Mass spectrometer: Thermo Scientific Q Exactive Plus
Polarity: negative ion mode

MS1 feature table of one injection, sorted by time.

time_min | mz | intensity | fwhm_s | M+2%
17.46 | 614.5368 | 1.8e5 | 6 | 9
17.48 | 84.9908 | 7.0e5 | 3 | -
17.48 | 113.9263 | 1.4e5 | 9 | -
17.48 | 80.0118 | 1.1e5 | 2 | -
17.48 | 101.9338 | 1.9e5 | 8 | -
17.51 | 84.0091 | 4.9e5 | 3 | -
17.52 | 116.9209 | 3.6e5 | 8 | -
17.52 | 80.0119 | 9.4e4 | 3 | -
17.54 | 131.0364 | 1.2e5 | 3 | -
17.54 | 101.9338 | 2.1e5 | 3 | -
17.55 | 90.0098 | 2.1e5 | 2 | -
17.56 | 84.9908 | 7.6e5 | 9 | -
17.56 | 151.9967 | 2.4e5 | 11 | -
17.58 | 139.9447 | 2.2e5 | 4 | -
17.58 | 145.0517 | 1.0e5 | 2 | -
17.58 | 83.0252 | 7.8e4 | 2 | -
17.59 | 113.9263 | 1.7e5 | 8 | -
17.60 | 101.9338 | 2.4e5 | 3 | -
17.61 | 106.0411 | 6.0e5 | 2 | -
17.64 | 101.9338 | 2.8e5 | 7 | -
17.65 | 151.9966 | 2.4e5 | 7 | -
17.65 | 139.9446 | 2.4e5 | 8 | -
17.65 | 169.0256 | 2.2e5 | 30 | -
17.68 | 84.9908 | 6.6e5 | 2 | -
17.71 | 106.0411 | 5.5e5 | 4 | -
17.72 | 90.0098 | 1.3e5 | 2 | -
17.72 | 116.0254 | 9.1e4 | 2 | -
17.74 | 84.9908 | 6.6e5 | 4 | -
17.77 | 151.9966 | 2.4e5 | 5 | -
17.78 | 113.9262 | 1.8e5 | 12 | -
17.79 | 139.9446 | 2.3e5 | 7 | -
17.82 | 106.0411 | 9.3e5 | 2 | -
17.84 | 98.9392 | 1.2e5 | 20 | -
17.85 | 113.9262 | 1.8e5 | 3 | -
17.86 | 106.0410 | 8.5e5 | 2 | -
17.87 | 415.3219 | 1.4e5 | 4 | 5
17.90 | 84.0091 | 9.1e5 | 10 | -
17.90 | 196.0365 | 1.3e5 | 7 | -
17.90 | 251.9482 | 8.3e4 | 27 | -
17.93 | 116.9285 | 4.1e5 | 31 | -
17.94 | 116.9209 | 4.8e5 | 25 | -
17.94 | 151.9965 | 3.0e5 | 10 | -
17.96 | 84.9907 | 8.2e5 | 14 | -
17.96 | 139.9446 | 2.4e5 | 8 | -
17.96 | 142.9676 | 1.1e5 | 8 | -
17.98 | 298.0059 | 3.3e5 | 30 | -
17.98 | 98.9392 | 1.8e5 | 5 | -
17.98 | 405.0043 | 1.6e5 | 29 | -
17.98 | 145.9836 | 1.1e5 | 30 | -
17.98 | 116.9209 | 5.6e5 | 2 | -
17.98 | 173.9786 | 3.2e5 | 28 | -
17.98 | 258.9950 | 2.3e5 | 29 | -
17.98 | 365.9933 | 2.0e5 | 29 | -
17.98 | 433.9807 | 1.4e5 | 10 | -
17.98 | 212.9896 | 1.2e5 | 30 | -
17.98 | 145.0517 | 9.1e4 | 3 | -
17.98 | 90.0098 | 8.8e4 | 4 | -
18.00 | 326.9825 | 3.3e5 | 13 | -
18.00 | 113.9262 | 2.6e5 | 8 | -
18.00 | 394.9698 | 2.3e5 | 5 | -
18.00 | 241.9661 | 1.1e5 | 10 | -
18.00 | 501.9684 | 8.0e4 | 6 | -
18.00 | 151.9966 | 5.4e5 | 8 | -
18.00 | 462.9574 | 1.3e5 | 4 | -
18.00 | 530.9449 | 8.0e4 | 4 | -
18.01 | 251.9220 | 1.6e5 | 30 | -
18.02 | 102.9321 | 8.2e5 | 4 | -
18.02 | 229.9012 | 7.6e5 | 2 | -
18.02 | 142.9291 | 7.0e5 | 4 | -
18.02 | 113.9263 | 6.5e5 | 3 | -
18.02 | 168.9868 | 5.9e5 | 4 | -
18.02 | 312.8365 | 5.8e5 | 3 | -
18.02 | 139.9446 | 5.1e5 | 4 | -
18.02 | 93.0095 | 5.1e5 | 3 | -
18.02 | 135.9711 | 4.6e5 | 4 | -
18.02 | 98.9491 | 3.5e5 | 4 | -
18.02 | 117.9192 | 3.4e5 | 4 | -
18.02 | 132.9234 | 2.9e5 | 3 | -
18.02 | 125.9290 | 2.7e5 | 3 | -
18.02 | 248.9735 | 2.7e5 | 3 | -
18.02 | 109.9340 | 2.5e5 | 3 | -
18.02 | 118.0047 | 2.5e5 | 3 | -
18.02 | 100.9371 | 2.4e5 | 3 | -
18.02 | 110.9758 | 2.3e5 | 2 | -
18.02 | 184.9346 | 2.2e5 | 3 | -
18.02 | 200.8591 | 2.0e5 | 3 | -
18.02 | 100.9262 | 1.9e5 | 6 | -
18.02 | 121.0045 | 1.9e5 | 4 | -
18.02 | 372.9491 | 1.9e5 | 4 | -
18.02 | 304.9619 | 1.8e5 | 3 | -
18.02 | 100.9365 | 1.6e5 | 3 | -
18.02 | 212.9374 | 1.4e5 | 10 | -
18.02 | 142.9242 | 1.3e5 | 2 | -
18.02 | 181.9402 | 1.2e5 | 4 | -
18.02 | 100.9460 | 1.1e5 | 4 | -
18.02 | 275.9851 | 9.8e4 | 2 | -
18.02 | 97.9314 | 9.7e4 | 3 | -
18.04 | 135.8949 | 6.3e5 | 3 | -
18.04 | 152.9782 | 5.1e5 | 29 | -
18.04 | 219.9841 | 4.4e5 | 17 | -
18.04 | 280.8985 | 4.2e5 | 3 | -
18.04 | 212.9111 | 3.9e5 | 3 | -
18.04 | 225.0132 | 2.9e5 | 3 | -
18.04 | 265.9510 | 2.3e5 | 5 | -
18.04 | 124.9968 | 1.3e5 | 2 | -
18.04 | 186.0022 | 1.2e5 | 2 | -
18.04 | 199.0074 | 1.2e5 | 2 | -
18.04 | 105.9605 | 1.1e5 | 35 | -
18.04 | 550.2851 | 1.0e5 | 4 | -
18.04 | 287.0082 | 9.3e4 | 5 | -
18.04 | 201.9972 | 9.3e4 | 2 | -
18.04 | 122.9758 | 8.3e4 | 4 | -
18.04 | 493.2636 | 8.1e4 | 5 | -
18.05 | 479.3205 | 8.5e5 | 4 | -
18.05 | 119.9470 | 7.7e5 | 3 | -
18.05 | 311.1691 | 7.3e5 | 3 | -
18.05 | 497.2949 | 3.5e5 | 4 | -
18.05 | 96.9602 | 3.4e5 | 46 | -
18.05 | 141.9678 | 2.9e5 | 4 | -
18.05 | 297.1533 | 2.9e5 | 3 | -
18.05 | 536.3060 | 2.7e5 | 4 | -
18.05 | 794.5338 | 2.7e5 | 4 | -
18.05 | 309.1745 | 2.7e5 | 4 | -
18.05 | 121.9442 | 2.6e5 | 5 | -
18.05 | 493.3358 | 2.3e5 | 3 | -
18.05 | 337.2059 | 2.2e5 | 3 | -
18.05 | 163.8976 | 2.1e5 | 2 | -
18.05 | 230.9005 | 2.0e5 | 2 | -
18.05 | 523.2634 | 1.9e5 | 4 | -
18.05 | 491.3203 | 1.9e5 | 4 | -
18.05 | 256.9977 | 1.8e5 | 4 | -
18.05 | 321.2108 | 1.7e5 | 3 | -
18.05 | 119.9076 | 1.7e5 | 2 | -
18.05 | 277.9429 | 1.6e5 | 6 | -
18.05 | 495.2794 | 1.6e5 | 4 | -
18.05 | 477.3046 | 1.6e5 | 3 | -
18.05 | 270.9430 | 1.4e5 | 18 | -
18.05 | 906.6881 | 1.3e5 | 3 | -
18.05 | 513.2898 | 1.3e5 | 3 | -
18.05 | 812.5434 | 1.2e5 | 4 | -
18.05 | 924.6992 | 1.1e5 | 3 | -
18.05 | 552.3010 | 1.1e5 | 4 | -
18.05 | 644.4208 | 1.1e5 | 3 | -
18.05 | 892.6714 | 1.0e5 | 4 | -
18.05 | 572.3030 | 1.0e5 | 6 | -
18.05 | 547.2714 | 9.1e4 | 5 | -
18.05 | 289.8906 | 9.1e4 | 2 | -
18.05 | 381.2320 | 8.9e4 | 3 | -
18.05 | 538.3219 | 8.9e4 | 4 | -
18.05 | 433.3454 | 8.5e4 | 7 | -
18.05 | 138.9708 | 8.0e4 | 4 | -
18.06 | 510.8821 | 9.5e5 | 3 | -
18.06 | 493.2942 | 9.3e5 | 3 | -
18.06 | 355.9593 | 9.0e5 | 3 | -
18.06 | 467.2784 | 8.5e5 | 4 | -
18.06 | 533.2926 | 7.8e5 | 3 | 6
18.06 | 796.5587 | 7.5e5 | 5 | 13
18.06 | 287.9718 | 7.4e5 | 3 | -
18.06 | 187.9422 | 7.2e5 | 10 | -
18.06 | 173.9264 | 6.8e5 | 5 | -
18.06 | 308.9164 | 6.5e5 | 3 | -
18.06 | 240.9291 | 6.0e5 | 3 | -
18.06 | 170.9445 | 5.8e5 | 3 | -
18.06 | 367.9068 | 5.7e5 | 2 | -
18.06 | 509.2898 | 5.6e5 | 5 | -
18.06 | 423.9468 | 5.3e5 | 3 | -
18.06 | 333.9385 | 4.5e5 | 5 | -
18.06 | 491.9344 | 4.2e5 | 4 | -
18.06 | 435.8938 | 3.5e5 | 3 | -
18.06 | 601.2801 | 3.5e5 | 3 | -
18.06 | 332.9224 | 3.3e5 | 3 | -
18.06 | 232.9316 | 2.7e5 | 11 | -
18.06 | 220.9659 | 2.7e5 | 3 | -
18.06 | 129.9365 | 2.6e5 | 3 | -
18.06 | 401.9258 | 2.5e5 | 5 | -
18.06 | 627.9093 | 2.3e5 | 4 | -
18.06 | 108.0067 | 2.2e5 | 6 | -
18.06 | 325.9069 | 2.2e5 | 4 | -
18.06 | 415.3224 | 2.2e5 | 3 | -
18.06 | 393.8942 | 2.1e5 | 4 | -
18.06 | 469.9135 | 2.0e5 | 3 | -
18.06 | 172.9414 | 2.0e5 | 4 | -
18.06 | 345.9302 | 1.9e5 | 6 | -
18.06 | 561.2817 | 1.8e5 | 3 | -
18.06 | 537.9024 | 1.8e5 | 3 | -
18.06 | 413.9177 | 1.6e5 | 6 | -
18.06 | 128.9598 | 1.6e5 | 4 | -
18.06 | 1020.7899 | 1.5e5 | 2 | -
18.06 | 229.9375 | 1.5e5 | 12 | -
18.06 | 137.0358 | 1.3e5 | 3 | -
18.06 | 481.9054 | 1.2e5 | 2 | -
18.06 | 549.2876 | 1.2e5 | 4 | -
18.06 | 112.9793 | 1.1e5 | 4 | -
18.06 | 1034.8061 | 1.0e5 | 2 | -
18.06 | 782.5434 | 8.9e4 | 5 | -
18.06 | 174.9266 | 8.4e4 | 6 | -
18.06 | 819.5542 | 8.2e4 | 4 | -
18.06 | 716.5248 | 8.0e4 | 4 | -
18.06 | 690.5084 | 7.4e4 | 4 | -
18.08 | 155.8744 | 9.8e5 | 5 | -
18.08 | 136.8633 | 6.5e5 | 4 | -
18.08 | 157.8723 | 5.0e5 | 2 | -
18.08 | 810.5749 | 4.1e5 | 3 | -
18.08 | 362.8759 | 2.8e5 | 5 | -
18.08 | 483.2735 | 2.3e5 | 7 | 16
18.08 | 258.9162 | 2.2e5 | 18 | -
18.08 | 824.5906 | 2.0e5 | 6 | -
18.08 | 138.8603 | 1.0e5 | 5 | -
18.09 | 146.9234 | 7.3e5 | 7 | -
18.09 | 189.9319 | 3.2e5 | 5 | -
18.09 | 148.9190 | 2.8e5 | 6 | -
18.09 | 90.9336 | 2.3e5 | 9 | -
18.09 | 145.9419 | 1.6e5 | 4 | -
18.09 | 340.8604 | 1.3e5 | 3 | -
18.09 | 342.8553 | 1.2e5 | 3 | -
18.09 | 89.9258 | 1.1e5 | 8 | -
18.10 | 126.8811 | 5.4e5 | 6 | -
18.10 | 170.8711 | 4.8e5 | 6 | -
18.10 | 128.8782 | 3.2e5 | 5 | -
18.10 | 180.8999 | 3.0e5 | 11 | -
18.10 | 172.8681 | 2.9e5 | 5 | -
18.10 | 390.8707 | 2.7e5 | 8 | -
18.10 | 170.8335 | 1.1e5 | 4 | -
18.12 | 92.9282 | 4.4e5 | 3 | -
18.12 | 158.8469 | 2.9e5 | 3 | -
18.12 | 136.8947 | 2.5e5 | 3 | -
18.12 | 163.8471 | 2.4e5 | 3 | -
18.12 | 161.8500 | 2.3e5 | 3 | -
18.12 | 221.9031 | 1.9e5 | 4 | -
18.12 | 161.8426 | 1.9e5 | 2 | -
18.12 | 182.9003 | 1.4e5 | 3 | -
18.12 | 136.9099 | 1.3e5 | 11 | -
18.12 | 166.8332 | 1.1e5 | 3 | -
18.12 | 289.8906 | 9.2e4 | 3 | -
18.12 | 219.8629 | 9.0e4 | 7 | -
18.12 | 167.8369 | 8.1e4 | 3 | -
18.13 | 215.8688 | 8.1e5 | 7 | -
18.13 | 209.8341 | 7.7e5 | 3 | -
18.13 | 125.8733 | 6.1e5 | 5 | -
18.13 | 244.8509 | 5.2e5 | 3 | -
18.13 | 217.8658 | 4.9e5 | 8 | -
18.13 | 246.8480 | 4.4e5 | 3 | -
18.13 | 127.8704 | 3.8e5 | 5 | -
18.13 | 255.8225 | 2.4e5 | 3 | -
18.13 | 203.8446 | 1.3e5 | 3 | -
18.13 | 183.8486 | 8.4e4 | 7 | -
18.13 | 169.8342 | 8.0e4 | 3 | -
18.14 | 146.9661 | 6.5e5 | 2 | -
18.14 | 254.8799 | 2.0e5 | 8 | -
18.14 | 165.8920 | 1.4e5 | 10 | -
18.14 | 256.8769 | 1.3e5 | 8 | -
18.14 | 167.8892 | 1.1e5 | 8 | -
18.14 | 270.2079 | 1.1e5 | 32 | -
18.16 | 187.8613 | 4.0e5 | 8 | -
18.16 | 189.8584 | 2.5e5 | 8 | -
18.16 | 141.8682 | 7.7e4 | 8 | -
18.18 | 101.9810 | 3.3e5 | 11 | -
18.18 | 197.9635 | 1.5e5 | 5 | -
18.21 | 217.9890 | 8.6e4 | 18 | -
18.22 | 225.8977 | 2.6e5 | 16 | -
18.22 | 197.8901 | 1.4e5 | 14 | -
18.22 | 227.8948 | 7.9e4 | 21 | -
18.22 | 102.9489 | 1.6e5 | 16 | -
18.22 | 185.9500 | 1.2e5 | 15 | -
18.22 | 264.9086 | 1.1e5 | 14 | -
18.22 | 188.9335 | 8.2e4 | 22 | -
18.23 | 336.8589 | 9.6e4 | 11 | -
18.24 | 206.9730 | 3.2e5 | 18 | -
18.24 | 212.9375 | 1.0e5 | 17 | -
18.24 | 118.9270 | 8.4e4 | 23 | -
18.25 | 117.9288 | 3.6e5 | 24 | -
18.25 | 114.9342 | 1.6e5 | 24 | -
18.25 | 146.9388 | 8.2e5 | 14 | -
18.30 | 178.9781 | 3.9e5 | 29 | -
18.36 | 89.0245 | 5.8e5 | 16 | -
18.36 | 146.9661 | 7.8e5 | 5 | -
18.45 | 146.9661 | 9.2e5 | 6 | -
18.47 | 89.0245 | 6.0e5 | 8 | -
18.59 | 220.8145 | 1.0e5 | 65 | -
18.64 | 218.8175 | 1.1e5 | 18 | -
18.69 | 89.0245 | 6.3e5 | 3 | -
18.82 | 89.0246 | 6.1e5 | 3 | -
18.85 | 89.0245 | 6.9e5 | 10 | -
18.93 | 146.9661 | 6.4e5 | 7 | -
18.98 | 117.0194 | 1.4e5 | 76 | -
19.00 | 89.0245 | 7.0e5 | 3 | -
19.02 | 146.9661 | 6.1e5 | 18 | -
19.04 | 96.9697 | 2.2e5 | 65 | -
19.06 | 101.0245 | 2.3e5 | 73 | -
19.13 | 89.0245 | 7.1e5 | 15 | -
19.30 | 89.0245 | 7.5e5 | 9 | -
19.35 | 146.9660 | 4.5e5 | 3 | -
19.35 | 88.9881 | 1.9e5 | 14 | -
19.38 | 146.9660 | 4.5e5 | 5 | -
19.39 | 116.9286 | 5.1e5 | 4 | -
19.41 | 89.0245 | 7.0e5 | 14 | -
19.43 | 96.9696 | 2.2e5 | 32 | -
19.45 | 116.9285 | 4.8e5 | 3 | -
19.47 | 117.0194 | 1.3e5 | 18 | -
19.53 | 116.9286 | 4.6e5 | 18 | -
19.53 | 88.9881 | 2.6e5 | 9 | -
19.66 | 89.0244 | 7.1e5 | 8 | -
